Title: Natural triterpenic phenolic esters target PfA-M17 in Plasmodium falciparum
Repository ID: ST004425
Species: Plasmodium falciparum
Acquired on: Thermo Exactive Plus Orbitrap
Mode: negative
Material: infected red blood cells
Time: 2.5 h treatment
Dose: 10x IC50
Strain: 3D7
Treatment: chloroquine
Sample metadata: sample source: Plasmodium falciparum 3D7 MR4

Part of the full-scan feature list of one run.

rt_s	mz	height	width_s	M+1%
1077	389.286	8.0e5	6	-
1077	285.252	7.0e5	4	-
1077	555.435	6.9e5	5	35
1077	460.362	6.7e5	8	31
1077	545.451	4.4e5	5	40
1077	558.445	4.4e5	8	-
1077	516.424	4.2e5	6	-
1077	527.404	2.9e6	6	32
1077	511.409	2.2e6	6	34
1077	260.149	1.8e6	6	12
1077	390.282	1.7e6	6	17
1077	531.435	1.7e6	7	37
1077	514.456	1.6e6	5	33
1077	458.346	7.5e5	6	29
1077	582.482	4.9e5	5	31
1077	482.203	4.6e5	7	-
1077	302.159	4.3e5	8	-
1077	457.362	4.2e5	10	26
1077	252.195	4.1e5	7	-
1077	444.367	3.9e5	6	-
1078	543.435	2.2e6	4	32
1078	289.211	1.8e6	7	15
1078	320.234	7.9e5	5	-
1078	499.409	7.5e5	8	26
1078	583.466	6.6e5	7	34
1078	524.404	6.5e5	4	38
1078	326.232	6.3e5	7	23
1078	499.446	6.1e5	6	32
1078	380.245	4.7e5	6	-
1078	555.471	4.3e5	6	-
1078	542.451	2.9e6	5	33
1078	443.383	2.9e6	6	29
1078	653.555	1.4e6	5	37
1078	285.257	1.2e6	3	-
1078	344.279	9.9e5	6	-
1078	304.175	8.1e5	5	-
1078	344.242	7.8e5	6	18
1078	591.505	7.6e5	6	39
1078	278.152	5.9e5	4	-
1078	543.399	4.1e5	10	-
1078	587.461	3.9e5	8	41
1079	317.206	4.1e6	6	17
1079	497.430	4.1e6	10	30
1079	257.186	2.0e6	7	14
1079	508.409	1.7e6	5	35
1079	485.357	1.4e6	4	29
1079	366.260	1.2e6	7	26
1079	318.190	1.1e6	8	17
1079	466.326	1.1e6	4	26
1079	515.331	4.4e5	6	-
1079	610.549	4.0e5	11	40
1080	553.456	3.6e6	5	34
1080	511.372	7.4e5	4	29
1080	447.295	5.7e5	4	-
1080	501.316	4.6e5	7	-
1080	456.294	3.9e5	4	-
1080	268.190	4.2e6	7	16
1080	485.321	4.0e6	5	25
1080	328.211	2.6e6	12	18
1081	466.290	3.8e6	6	25
1081	471.341	2.9e6	4	24
1081	282.170	1.6e6	7	-
1081	442.279	4.7e5	4	-
1081	511.336	1.6e6	6	29
1081	541.383	8.4e5	6	23
1081	356.242	7.3e5	8	20
1082	385.305	3.0e6	10	25
1082	485.284	2.3e6	6	27
1082	255.122	1.9e6	6	14
1082	522.352	8.3e5	6	39
1082	275.185	4.7e5	7	-
1083	541.347	3.1e6	5	30
1083	264.136	9.8e5	10	15
1083	597.409	7.5e5	4	40
1083	515.294	5.7e5	9	-
1083	565.455	2.3e6	11	38
1083	489.316	5.7e5	8	29
1083	487.300	4.7e5	9	29
1083	452.311	4.5e5	8	-
1083	388.268	3.7e5	8	-
1084	301.175	5.5e5	6	-
1085	368.242	5.9e5	7	20
1086	492.415	4.6e5	4	39
1086	253.191	2.4e6	5	17
1086	525.424	1.5e6	3	29
1086	538.456	4.4e5	4	32
1086	298.273	4.1e5	4	-
1087	300.180	3.7e6	5	15
1087	512.440	6.9e5	4	-
1087	343.222	5.9e5	9	-
1087	486.414	4.1e5	3	-
1087	261.169	9.2e5	6	15
1088	507.341	2.1e6	7	30
1088	480.342	8.4e5	5	29
1088	556.357	5.6e5	13	-
1089	525.352	2.9e6	7	28
1089	469.289	2.8e6	6	26
1089	287.196	1.9e6	6	15
1089	499.300	1.9e6	8	28
1089	457.326	1.2e6	13	27
1089	459.305	1.0e6	10	29
1089	454.325	8.3e5	7	46
1089	465.294	7.7e5	5	28
1089	256.227	6.8e5	7	23
1089	497.321	6.4e5	8	35
1089	340.247	4.9e5	8	-
1089	473.321	4.0e6	11	26
1089	510.388	3.4e6	7	29
1089	443.311	2.3e6	6	22
1089	484.337	2.1e6	7	29
1089	450.296	2.1e6	7	27
1089	540.363	1.8e6	7	31
1089	424.089	1.3e6	8	14
1089	539.331	1.1e6	7	28
1089	262.120	1.0e6	7	-
1089	386.253	7.9e5	10	20
1089	413.357	7.0e5	6	-
1089	402.248	5.5e5	8	-
1089	454.313	4.8e5	4	-
1089	512.320	4.5e5	7	-
1089	439.280	4.1e5	10	-
1089	527.331	3.7e5	12	-
1090	499.336	3.8e5	13	-
1090	317.206	3.0e6	7	17
1090	523.336	2.5e6	6	28
1090	288.161	5.8e5	7	-
1091	475.276	3.9e6	6	25
1091	351.264	1.7e6	7	22
1091	308.146	1.5e6	7	17
1091	578.415	1.2e6	5	29
1091	400.232	9.1e5	8	-
1091	483.305	9.0e5	13	27
1091	585.409	9.0e5	4	29
1091	537.352	7.7e5	6	23
1091	512.368	7.1e5	12	30
1091	436.217	6.9e5	8	-
1091	472.289	6.4e5	5	31
1091	493.326	6.3e5	17	-
1091	553.347	6.1e5	7	-
1091	482.357	6.0e5	7	-
1091	542.378	5.3e5	12	30
1091	481.289	4.8e5	6	-
1091	264.117	4.0e5	6	-
1091	470.321	2.2e6	7	25
1091	332.168	1.8e6	8	12
1091	451.316	1.4e6	6	27
1091	543.362	1.1e6	7	30
1091	331.171	8.8e5	7	-
1091	524.368	8.4e5	20	26
1091	441.295	7.8e5	11	24
1091	362.217	6.8e5	7	21
1091	509.321	6.3e5	8	34
1091	315.191	5.2e5	11	-
1091	582.446	4.9e5	12	33
1091	526.347	4.7e5	8	30
1092	282.243	1.1e6	7	17
1092	284.186	3.1e6	10	17
1092	303.191	1.0e6	7	17
1092	513.352	9.0e5	15	-
1092	576.399	5.8e5	5	32
1093	495.342	2.8e6	8	28
1093	434.300	2.8e6	7	26
1093	255.170	1.7e6	7	15
1093	310.164	1.4e6	9	18
1093	284.266	7.9e5	3	-
1093	538.383	6.6e5	8	32
1093	483.342	6.1e5	11	-
1093	636.493	4.2e5	8	-
1094	370.258	1.2e6	6	23
1094	409.269	3.9e5	7	-
1094	384.274	6.6e5	4	25
1094	302.232	4.9e5	6	-
1095	356.279	1.1e6	5	25
1095	497.357	1.3e6	11	25
1095	499.446	8.5e5	6	37
1095	527.440	6.5e5	7	30
1095	411.321	6.4e5	8	27
1095	438.284	4.4e5	5	-
1095	324.253	3.9e5	8	-
1096	443.347	7.0e5	4	-
1096	346.185	6.6e5	6	18
1096	471.342	5.9e5	4	-
1096	304.175	3.8e6	6	16
1096	352.248	2.6e6	4	22
1096	274.165	1.5e6	13	14
1096	260.149	1.4e6	10	11
1096	468.342	1.3e6	10	26
1096	555.326	7.6e5	4	30
1096	420.274	3.9e5	4	-
1097	439.316	2.8e6	6	26
1097	301.211	1.6e6	18	18
1097	284.149	1.2e6	9	17
1097	328.284	1.0e6	6	23
1097	412.269	7.0e5	4	-
1097	298.237	4.2e5	6	-
1097	593.378	8.2e5	4	28
1097	425.337	7.1e5	10	32
1097	252.196	6.9e5	5	-
1097	481.399	4.3e5	5	-
1098	421.305	3.2e6	6	25
1098	286.237	1.3e6	8	15
1098	383.290	8.6e5	9	25
1098	283.154	8.0e5	9	18
1098	369.274	4.9e5	10	-
1098	538.347	4.7e5	11	-
1099	468.306	3.2e6	4	25
1099	452.311	1.4e6	5	-
1099	526.420	1.1e6	10	41
1099	340.284	7.1e5	6	-
1099	506.357	5.5e5	8	30
1099	354.263	4.8e5	8	-
1099	277.131	4.5e5	5	-
1099	536.368	1.1e6	6	33
1099	270.178	5.3e5	5	-
1099	327.264	4.7e5	6	-
1099	315.264	4.4e5	5	-
1100	520.373	4.2e5	4	34
1100	293.186	6.6e5	6	-
1100	436.316	5.7e5	8	-
1100	345.194	4.3e5	5	-
1101	428.311	2.3e6	11	27
1101	329.207	7.6e5	11	-
1101	510.425	3.9e5	5	-
1101	251.175	3.6e6	5	14
1101	299.196	6.7e5	11	-
1101	453.368	5.5e5	7	25
1101	262.180	4.0e5	5	-
1101	349.188	3.9e5	6	-
1102	399.357	2.1e6	6	25
1102	453.441	1.2e6	10	31
1102	387.321	4.3e5	11	-
1102	276.180	3.9e5	6	-
1103	299.268	3.3e6	9	16
1103	296.221	1.6e6	5	18
1103	556.357	6.3e5	5	33
1103	339.300	4.2e5	12	-
1103	465.331	3.8e5	9	-
1103	481.326	1.5e6	7	28
1103	509.321	7.2e5	5	31
1103	566.451	5.5e5	8	33
1104	523.336	2.0e6	4	30
1104	470.329	5.3e5	6	-
1105	311.196	2.2e6	6	17
1105	399.321	1.7e6	11	25
1105	454.279	1.7e6	4	25
1105	541.347	7.0e5	8	24
1105	470.310	5.2e5	4	-
1105	612.420	4.2e5	8	42
1106	525.352	4.0e6	6	31
1106	526.384	3.9e6	8	33
1106	456.295	1.5e6	5	25
1106	595.394	1.2e6	5	39
1106	526.336	1.2e6	4	32
1106	541.383	1.1e6	5	23
1106	261.196	5.9e5	6	-
1106	528.399	5.2e5	9	31
1106	472.326	4.8e5	4	-
1106	528.352	4.0e6	4	27
1106	527.368	2.2e6	5	32
1106	529.383	1.7e6	4	29
1106	387.285	9.8e5	11	23
1106	553.383	7.1e5	6	29
1106	545.378	5.4e5	7	32
1106	542.378	5.2e5	6	-
1106	459.294	4.6e5	4	-
1106	458.310	4.3e5	5	-
1107	598.441	3.1e6	5	36
1107	335.209	1.4e6	7	18
1107	334.178	1.1e6	5	17
1107	596.425	5.3e5	7	38
1107	269.087	5.3e5	17	-
1108	266.139	2.2e6	5	18
1108	584.498	4.0e5	11	40
1108	294.242	6.7e5	8	-
1109	298.273	3.9e6	5	18
1109	601.404	5.6e5	5	-
1109	401.336	7.1e5	9	27
1109	368.315	5.3e5	6	-
1109	318.190	5.0e5	7	-
1110	367.295	1.5e6	7	25
1110	319.214	4.7e5	6	-
1111	356.206	3.5e6	6	20
1111	581.414	1.7e6	7	30
1111	283.237	9.5e5	6	15
1111	285.180	7.1e5	7	-
1111	512.357	4.4e5	6	-
1112	510.389	2.2e6	7	32
1112	411.321	7.5e5	7	27
1112	332.222	4.5e5	9	-
1112	551.404	4.4e5	5	-
1112	553.420	3.9e5	5	-
1112	636.492	4.5e5	10	42
1112	569.414	4.2e5	5	-
1113	573.405	3.3e6	4	38
1113	511.373	2.3e6	5	32
1113	567.471	2.2e6	5	36
1113	370.258	2.1e6	6	21
1113	565.419	1.6e6	4	33
1113	551.368	1.1e6	4	28
1113	572.409	8.8e5	4	-
1113	493.363	7.7e5	7	33
1113	583.466	7.2e5	6	25
1113	547.409	3.6e6	4	33
1113	318.182	2.7e6	6	15
1113	326.213	9.1e5	6	20
1113	331.237	5.4e5	4	-
1113	253.167	5.3e5	5	-
1113	510.341	4.2e5	10	-
1113	564.435	4.1e5	7	-
1113	535.373	4.1e5	5	-
1114	523.373	3.2e6	4	30
1114	583.430	1.8e6	4	32
1114	539.368	1.4e6	15	29
1114	426.321	7.8e5	4	26
1114	266.175	3.5e6	9	17
1115	337.285	8.9e5	6	23
1115	294.206	1.1e6	6	18
1115	492.331	1.0e6	8	32
1115	292.154	3.9e5	7	-
1116	479.347	3.9e5	12	-
1117	362.217	1.4e6	12	19
1117	525.388	2.7e6	5	24
1117	269.186	1.4e6	6	14
1117	529.347	1.2e6	13	31
1117	352.188	6.1e5	12	-
1117	362.196	5.1e5	5	-
1118	559.394	1.2e6	4	33
1118	485.357	7.1e5	6	28
1118	269.222	5.4e5	4	-
1118	267.170	4.3e5	11	-
1118	512.404	4.2e5	4	-
1118	329.243	4.0e6	7	20
1118	284.185	4.0e6	8	16
1118	455.347	3.7e6	4	26
1118	304.192	2.7e6	4	11
1118	545.378	1.7e6	5	31
1118	471.342	1.7e6	4	26
1118	353.279	1.5e6	17	22
1118	299.196	9.9e5	8	-
1118	542.415	9.8e5	4	28
1118	264.159	9.4e5	6	-
1118	305.186	8.1e5	8	-
1118	401.300	7.0e5	5	-
1118	279.159	5.8e5	6	-
1118	299.149	5.7e5	7	-
1118	338.173	4.9e5	8	-
1118	348.199	4.3e5	5	-
1118	543.399	4.1e5	4	-
1119	312.216	4.0e6	10	18
1119	312.180	3.9e6	7	19
1119	284.149	3.4e6	4	18
1119	369.274	1.7e6	6	21
1119	365.243	1.3e6	5	23
1119	497.430	1.3e6	5	30
1119	456.295	1.1e6	6	29
1119	517.383	6.0e5	5	-
1119	526.420	4.8e5	6	-
1119	527.440	4.2e5	6	-
1119	269.138	3.9e5	4	-
1119	413.300	1.2e6	8	27
1119	306.180	7.6e5	3	-
1119	292.190	6.8e5	6	-
1119	271.154	3.9e5	11	-
1120	334.222	3.6e6	6	17
1120	469.362	1.1e6	18	27
1120	267.159	1.1e6	10	17
1120	475.337	1.0e6	6	26
1120	331.222	9.4e5	10	-
1120	589.477	8.8e5	4	37
1120	409.342	7.3e5	7	-
1120	251.175	6.6e5	7	-
1120	250.143	4.8e5	11	-
1121	474.353	2.6e6	4	27
1121	252.159	2.2e6	15	16
1121	328.175	1.7e6	10	17
1121	292.175	1.4e6	8	-
1121	294.217	1.2e6	4	-
1121	291.170	1.1e6	5	-
1121	434.310	1.0e6	3	-
1121	501.352	8.6e5	6	-
1121	462.305	6.3e5	4	-
1121	474.305	6.2e5	4	-
1121	374.253	6.2e5	8	-
1121	406.279	5.9e5	5	-
1121	547.430	5.8e5	5	-
1121	255.159	5.3e5	11	-
1121	251.139	5.2e5	4	-
1121	529.383	5.2e5	8	-
1121	283.201	4.7e5	16	-
1121	459.342	3.9e5	4	-
1121	385.305	1.3e6	12	29
1121	444.294	9.7e5	6	-
1121	619.451	5.5e5	3	-
1121	493.347	4.9e5	3	-
1121	416.300	3.9e5	6	-
1121	501.333	3.8e5	3	-
1122	470.321	2.6e6	4	24
1122	422.289	1.6e6	6	28
1122	304.175	1.4e6	6	-
1122	386.253	1.0e6	5	-
